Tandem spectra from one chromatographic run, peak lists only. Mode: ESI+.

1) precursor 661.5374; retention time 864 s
661.533 <999>, 658.548 <653>, 659.542 <191>, 263.158 <118>, 657.531 <52>, 422.360 <43>, 264.158 <39>, 299.284 <34>, 331.226 <34>, 421.348 <34>, 536.536 <34>, 439.278 <32>, 561.443 <32>, 316.201 <31>, 323.212 <31>, 591.487 <31>, 592.475 <30>, 99.075 <29>, 523.492 <29>, 527.499 <28>, 647.555 <28>, 268.133 <27>, 519.341 <27>, 659.473 <26>, 202.159 <24>, 594.408 <24>, 593.481 <23>, 322.245 <21>

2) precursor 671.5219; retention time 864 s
671.518 <999>, 668.122 <190>, 667.787 <159>, 669.437 <91>, 633.477 <56>, 669.533 <52>, 347.249 <49>, 361.233 <48>, 362.262 <48>, 223.128 <47>, 471.380 <46>, 669.131 <41>, 233.186 <39>, 635.485 <36>, 656.542 <36>, 349.295 <34>, 375.233 <34>, 401.161 <34>, 662.522 <33>, 667.436 <33>, 668.282 <33>, 120.961 <32>, 135.089 <32>, 240.169 <32>, 197.152 <31>, 668.508 <31>, 208.108 <28>, 615.524 <28>

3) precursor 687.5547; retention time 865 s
687.552 <999>, 685.536 <98>, 263.159 <61>, 447.373 <46>, 264.161 <31>, 685.448 <30>, 685.802 <29>, 345.234 <27>, 683.558 <27>, 186.125 <25>, 398.358 <25>, 684.548 <24>, 684.419 <24>, 157.122 <23>, 609.582 <23>, 617.522 <23>, 325.345 <22>, 399.376 <22>, 331.270 <21>, 554.364 <20>, 587.440 <20>, 685.398 <20>, 198.147 <19>, 221.117 <19>, 279.225 <19>, 619.287 <19>, 668.092 <19>, 162.094 <19>

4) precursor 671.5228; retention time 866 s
671.518 <999>, 668.466 <160>, 667.789 <121>, 669.439 <97>, 668.121 <80>, 634.492 <75>, 307.264 <58>, 633.474 <55>, 347.253 <45>, 668.180 <45>, 669.492 <45>, 361.237 <38>, 650.064 <37>, 613.508 <34>, 163.145 <31>, 167.139 <30>, 651.572 <30>, 187.150 <28>, 235.162 <28>, 165.122 <27>, 85.103 <26>, 668.545 <26>, 446.089 <25>, 390.212 <24>, 668.597 <24>, 471.409 <24>, 153.150 <23>, 224.130 <23>

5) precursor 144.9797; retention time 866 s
144.980 <999>, 121.964 <893>, 131.961 <415>, 123.965 <163>, 122.972 <82>, 123.947 <34>, 133.958 <23>

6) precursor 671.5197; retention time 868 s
671.520 <999>, 633.482 <133>, 669.499 <80>, 667.791 <79>, 634.494 <78>, 669.414 <57>, 80.947 <49>, 361.228 <46>, 628.440 <44>, 669.934 <42>, 307.264 <41>, 164.003 <37>, 364.256 <37>, 667.905 <36>, 186.118 <34>, 667.434 <32>, 226.163 <31>, 668.117 <30>, 117.090 <29>, 586.351 <29>, 634.434 <29>, 120.949 <28>, 273.150 <28>, 388.398 <27>, 231.178 <26>, 243.220 <26>, 305.125 <25>, 457.286 <25>

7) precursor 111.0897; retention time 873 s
111.091 <999>, 88.005 <123>, 97.009 <113>

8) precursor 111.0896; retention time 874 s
111.090 <999>, 97.011 <82>, 98.004 <69>

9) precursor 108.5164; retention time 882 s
98.013 <999>, 87.004 <404>, 97.010 <245>, 77.998 <143>, 88.004 <134>, 96.007 <108>, 100.009 <80>, 86.006 <73>, 95.993 <71>, 83.995 <59>, 102.021 <28>

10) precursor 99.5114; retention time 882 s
97.008 <999>, 88.004 <650>, 98.006 <305>, 89.002 <213>, 78.999 <204>, 87.003 <88>, 84.997 <52>, 83.995 <46>, 79.998 <33>, 77.998 <31>, 93.999 <30>, 93.003 <25>, 90.946 <24>

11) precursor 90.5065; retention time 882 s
88.004 <999>, 87.004 <599>, 78.998 <171>, 89.001 <171>, 77.998 <141>, 79.998 <43>, 88.057 <39>, 88.960 <27>

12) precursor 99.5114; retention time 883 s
97.009 <999>, 88.003 <403>, 87.003 <279>, 96.008 <178>, 89.002 <127>, 98.004 <115>, 78.999 <82>, 93.001 <55>, 76.931 <33>, 80.007 <23>, 79.997 <23>, 91.008 <22>, 77.998 <22>

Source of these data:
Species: Mus musculus
MS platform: maXis
Preparation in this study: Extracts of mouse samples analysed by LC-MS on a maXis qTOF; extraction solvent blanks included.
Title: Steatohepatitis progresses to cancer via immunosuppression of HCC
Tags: HCC, NAFLD, NASH
Repository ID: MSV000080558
